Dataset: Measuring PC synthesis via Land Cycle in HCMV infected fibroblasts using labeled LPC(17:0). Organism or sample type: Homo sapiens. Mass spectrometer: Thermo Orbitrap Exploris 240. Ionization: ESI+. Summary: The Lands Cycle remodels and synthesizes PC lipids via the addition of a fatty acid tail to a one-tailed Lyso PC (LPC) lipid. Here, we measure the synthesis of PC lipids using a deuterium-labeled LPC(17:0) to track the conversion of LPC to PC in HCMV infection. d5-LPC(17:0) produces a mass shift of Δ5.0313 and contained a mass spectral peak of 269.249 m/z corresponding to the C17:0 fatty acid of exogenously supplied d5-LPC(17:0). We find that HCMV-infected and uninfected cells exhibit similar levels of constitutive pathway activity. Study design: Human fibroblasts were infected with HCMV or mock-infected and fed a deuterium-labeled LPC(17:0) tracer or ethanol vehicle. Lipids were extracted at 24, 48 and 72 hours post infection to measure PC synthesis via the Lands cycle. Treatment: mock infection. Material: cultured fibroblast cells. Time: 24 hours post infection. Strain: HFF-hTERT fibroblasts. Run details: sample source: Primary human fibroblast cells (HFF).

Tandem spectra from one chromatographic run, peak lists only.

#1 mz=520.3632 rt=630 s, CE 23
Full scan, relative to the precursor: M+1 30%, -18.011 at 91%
strong (>30%): 509.0473 481.9117 383.0744 342.6851 86.9718 68.9416

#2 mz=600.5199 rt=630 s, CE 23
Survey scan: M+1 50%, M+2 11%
strong (>30%): 382.7902 359.8802 339.3323 296.8401 294.0668 271.0612 156.0741 144.9195 118.0465

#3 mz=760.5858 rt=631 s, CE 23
strong (>30%): 184.0733
medium (5-30%): 760.5835 505.1064 504.1096 503.1082 432.0886 431.0880 430.0895 429.0899 417.0356 416.0395 415.0357 361.0240 360.0288 359.0292 357.0676 355.0712 301.0599 300.0614 299.0613 283.0475 282.0535 281.0513 239.0955 221.0844 202.0656 149.0451
weak (<5%): 356.0700

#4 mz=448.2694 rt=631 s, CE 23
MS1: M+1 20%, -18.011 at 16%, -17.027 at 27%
strong (>30%): 275.8160 234.7342 162.1326 96.8753 58.0543

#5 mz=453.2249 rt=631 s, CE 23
strong (>30%): 453.2243
medium (5-30%): 429.4066 326.1682 183.1744 155.1428 109.1006 81.0698 66.0587
weak (<5%): 263.1823

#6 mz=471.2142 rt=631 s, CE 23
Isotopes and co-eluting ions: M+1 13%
strong (>30%): 471.2141
medium (5-30%): 405.3208
weak (<5%): 381.2071 292.7714 198.0024 162.9917 118.0735

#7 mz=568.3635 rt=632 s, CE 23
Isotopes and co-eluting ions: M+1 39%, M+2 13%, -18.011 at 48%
strong (>30%): 483.2726 357.7219 330.8081 303.3465 303.2579 210.8917 93.0443 91.8806 80.0699

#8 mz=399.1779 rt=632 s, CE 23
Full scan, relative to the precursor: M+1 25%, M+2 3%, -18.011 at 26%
strong (>30%): 399.1777
weak (<5%): 381.3551 380.3530 134.1175 116.1070

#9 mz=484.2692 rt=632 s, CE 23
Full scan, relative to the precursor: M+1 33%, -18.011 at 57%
strong (>30%): 484.2745
medium (5-30%): 469.0581 467.3575 408.9844 399.1784 371.1348 267.9627 260.0476 133.0859 89.0597

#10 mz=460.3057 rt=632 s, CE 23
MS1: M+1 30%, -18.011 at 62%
strong (>30%): 460.3067 205.4112 191.7147 145.2037 142.8047 98.6298 73.0312

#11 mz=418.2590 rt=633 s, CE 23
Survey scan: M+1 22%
strong (>30%): 267.9078 229.1562 145.8407 116.8446 76.9188

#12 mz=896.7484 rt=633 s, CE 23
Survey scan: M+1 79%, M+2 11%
strong (>30%): 896.7385 102.1276
medium (5-30%): 863.9384 673.4224 599.5031 596.2316 578.9291 553.3320 544.8131 482.4541 467.0164 357.2589 289.8187 222.2324 184.0733 139.8700

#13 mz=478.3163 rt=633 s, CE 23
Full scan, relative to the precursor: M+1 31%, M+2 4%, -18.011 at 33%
strong (>30%): 347.9192 133.1267 101.9698 95.0796

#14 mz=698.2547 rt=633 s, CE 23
strong (>30%): 537.4865 509.4569 295.1029 239.0956 102.1277
medium (5-30%): 558.6758 397.3317 369.1219 297.1040 163.9259 109.8698 82.9150 77.0437

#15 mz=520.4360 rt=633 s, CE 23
strong (>30%): 509.0527 466.8305 405.3481 264.2695 256.9001 212.2334 180.2309 149.1121 135.0101 87.9121 81.8993 81.0207

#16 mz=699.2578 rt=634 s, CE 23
strong (>30%): 601.5154 537.4882 509.4561 481.4251 102.1276
medium (5-30%): 660.8464 643.5878 579.5358 510.4611 397.3301 356.7256 318.9836 296.1035 295.1037 293.8845 222.0856 221.0841 182.7855 145.9135 95.0153

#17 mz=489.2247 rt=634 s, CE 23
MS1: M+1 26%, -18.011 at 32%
strong (>30%): 489.2253
weak (<5%): 433.2518 377.1870 97.0778 70.0536

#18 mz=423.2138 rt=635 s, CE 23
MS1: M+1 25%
strong (>30%): 423.2142
weak (<5%): 356.2161 224.1226 133.0860 120.8484 103.0375 99.1167 89.0597

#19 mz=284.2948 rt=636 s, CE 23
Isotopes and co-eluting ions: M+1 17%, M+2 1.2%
strong (>30%): 284.2946

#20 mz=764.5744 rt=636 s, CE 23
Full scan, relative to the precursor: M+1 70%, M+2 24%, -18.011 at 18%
strong (>30%): 102.1276
medium (5-30%): 663.4543 607.3915 603.5322 575.5034 493.4247 488.4019 479.4064 465.3936 184.0739
weak (<5%): 694.4321 487.4859 305.8843 166.0637 152.1813 85.1012

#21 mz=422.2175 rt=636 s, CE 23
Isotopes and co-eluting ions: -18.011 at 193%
strong (>30%): 325.3180 296.1299 250.8982 203.8212 166.0664 164.9342

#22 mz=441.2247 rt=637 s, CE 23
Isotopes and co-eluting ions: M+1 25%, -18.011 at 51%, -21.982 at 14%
strong (>30%): 441.2243
weak (<5%): 105.9481

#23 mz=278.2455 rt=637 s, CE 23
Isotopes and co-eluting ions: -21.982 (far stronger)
strong (>30%): 278.2453
medium (5-30%): 207.9698 149.0235

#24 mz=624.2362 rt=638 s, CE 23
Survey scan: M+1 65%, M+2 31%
strong (>30%): 540.1584 514.0662 509.2584 405.9032 380.2793 316.3319 285.8907 239.0954 226.9055 225.0432 199.9470 195.8040 135.0555 71.9216

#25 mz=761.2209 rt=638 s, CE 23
strong (>30%): 184.0733
medium (5-30%): 299.0623
weak (<5%): 506.1019 432.0861 431.0869 418.0334 417.0381 362.0331 356.0705 301.0588 300.0631 281.0522 185.0760 134.0120

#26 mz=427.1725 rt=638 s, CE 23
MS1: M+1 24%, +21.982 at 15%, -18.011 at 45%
strong (>30%): 427.1730
weak (<5%): 422.0666 330.3224 239.0970 229.7744 171.0619 155.1428 103.9246

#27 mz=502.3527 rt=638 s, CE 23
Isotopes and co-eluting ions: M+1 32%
strong (>30%): 468.4737 415.0377 398.1895 351.3737 299.0619 281.0521 255.0436 243.8632 184.8482 71.0230 55.9121

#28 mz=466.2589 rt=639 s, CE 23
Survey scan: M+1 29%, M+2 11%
strong (>30%): 395.3698 135.8478 133.0118

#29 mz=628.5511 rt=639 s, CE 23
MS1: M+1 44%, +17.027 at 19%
strong (>30%): 605.5188 376.9153 298.9261 262.8428

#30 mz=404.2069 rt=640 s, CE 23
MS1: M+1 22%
strong (>30%): 404.2092 391.0706 271.7294 256.8181 160.9620 146.0190 123.0053 88.0586

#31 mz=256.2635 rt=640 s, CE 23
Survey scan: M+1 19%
strong (>30%): 256.2633
weak (<5%): 256.1857

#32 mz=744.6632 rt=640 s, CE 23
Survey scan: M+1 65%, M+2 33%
strong (>30%): 184.0735
medium (5-30%): 530.0635 338.3913 202.0658

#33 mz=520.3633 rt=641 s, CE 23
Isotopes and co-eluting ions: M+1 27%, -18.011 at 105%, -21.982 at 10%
strong (>30%): 508.5177 387.8267 300.0589 258.2205 244.8201 207.8135 155.8539 131.0329 78.9750 75.9925

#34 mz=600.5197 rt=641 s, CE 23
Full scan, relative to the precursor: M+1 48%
strong (>30%): 421.2323 220.3502 185.4590 65.5346

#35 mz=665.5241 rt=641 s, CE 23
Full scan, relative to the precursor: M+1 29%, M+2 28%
strong (>30%): 665.5237 629.5501 607.5656
medium (5-30%): 609.3982 608.4006 553.3358 456.9825 306.8791 258.8366 258.0731 202.0887

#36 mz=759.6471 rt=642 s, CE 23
strong (>30%): 759.6469 299.0617
medium (5-30%): 505.1063 504.1083 503.1061 430.0890 429.0881 416.0377 415.0358 360.0282 359.0278 356.0706 355.0696 301.0597 300.0627 282.0514 281.0508 239.0950 221.0844 184.0734
weak (<5%): 431.0852 417.0371 361.0262 357.0665 341.0178 295.1019 225.0427 149.0448

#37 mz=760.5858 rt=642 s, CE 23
strong (>30%): 299.0614 184.0733
medium (5-30%): 760.5811 505.1064 504.1068 503.1091 431.0855 430.0906 429.0886 417.0344 416.0387 415.0367 361.0253 357.0688 355.0708 301.0602 300.0624 283.0486 282.0522 281.0515 239.0953 167.0559
weak (<5%): 741.1003 481.2443 359.0302 356.0714 221.0848 149.0448

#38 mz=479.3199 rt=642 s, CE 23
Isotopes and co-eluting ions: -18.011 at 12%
strong (>30%): 317.3240 168.2141 146.9368 74.0145 56.0772 52.9338

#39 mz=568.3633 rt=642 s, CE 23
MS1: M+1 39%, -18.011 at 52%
strong (>30%): 488.2820 483.2706 478.8979 434.9675 240.7256 207.8120 190.0572 136.9416 63.9841

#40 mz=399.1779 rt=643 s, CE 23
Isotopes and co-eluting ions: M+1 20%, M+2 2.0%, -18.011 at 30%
strong (>30%): 399.1775
weak (<5%): 381.3558 380.3511 202.0898 134.1174 116.1070

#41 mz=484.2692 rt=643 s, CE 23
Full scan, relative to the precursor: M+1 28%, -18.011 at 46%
strong (>30%): 484.2750
medium (5-30%): 467.3560 399.1782 378.7801 348.2598 327.2015 325.3546 283.7400 229.2152 204.7806 133.0861 101.8713 89.0597

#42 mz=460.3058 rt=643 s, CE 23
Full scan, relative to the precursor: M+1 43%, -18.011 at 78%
strong (>30%): 209.9823 143.5636 124.4722 120.4369 103.1940 80.8299 71.4232 68.5919 61.0731 57.3079 52.4009 51.8547

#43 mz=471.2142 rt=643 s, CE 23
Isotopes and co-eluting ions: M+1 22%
strong (>30%): 471.2137
medium (5-30%): 405.3204
weak (<5%): 316.0959 136.1513 97.9295

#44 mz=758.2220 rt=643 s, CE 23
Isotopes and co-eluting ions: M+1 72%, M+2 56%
strong (>30%): 503.1072 429.0887 415.0366 359.0283 355.0698 299.0617
medium (5-30%): 369.1219 295.1035 281.0508 239.0947 225.0435 221.0848 184.0730 167.0555 149.0449
weak (<5%): 331.1557 330.2597 246.3089 242.8498 166.8940

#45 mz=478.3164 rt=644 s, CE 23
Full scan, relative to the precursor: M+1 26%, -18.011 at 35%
strong (>30%): 276.0424 166.9348 108.9619 99.1093

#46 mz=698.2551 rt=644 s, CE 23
strong (>30%): 537.4889 509.4581 397.3308 369.1216 295.1035 239.0949 221.0851 102.1277
medium (5-30%): 481.4236 425.7459 425.3625 166.9578

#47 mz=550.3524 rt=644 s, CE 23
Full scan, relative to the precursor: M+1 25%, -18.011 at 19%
strong (>30%): 351.3831 339.2832 184.6854 69.8581

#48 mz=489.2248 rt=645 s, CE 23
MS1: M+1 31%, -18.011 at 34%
strong (>30%): 489.2254
weak (<5%): 484.8862 479.9356 433.2497 418.9960 377.1877 174.1736 92.0147 71.0978

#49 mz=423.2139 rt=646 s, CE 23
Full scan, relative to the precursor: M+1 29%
strong (>30%): 423.2141
weak (<5%): 330.0274 180.8886 177.0976 164.9496 164.0385 141.0060 103.8912 89.0598 71.9568

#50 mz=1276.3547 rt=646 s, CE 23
strong (>30%): 429.0887 356.0705 355.0700 299.0618 239.0947 221.0842
medium (5-30%): 1066.9645 954.9333 737.7586 656.6411 618.6802 506.5923 503.1068 430.0894 416.0375 415.0365 374.1099 359.4233 359.0287 356.7412 341.0181 300.0623 295.1039 281.0508 225.0432 167.0555 149.0449

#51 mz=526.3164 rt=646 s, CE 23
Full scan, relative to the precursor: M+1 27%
strong (>30%): 466.9327 327.2005 249.0005 191.0919 181.7927 154.9968 116.9669 91.0914 74.9549 68.9909 64.9814 61.8997
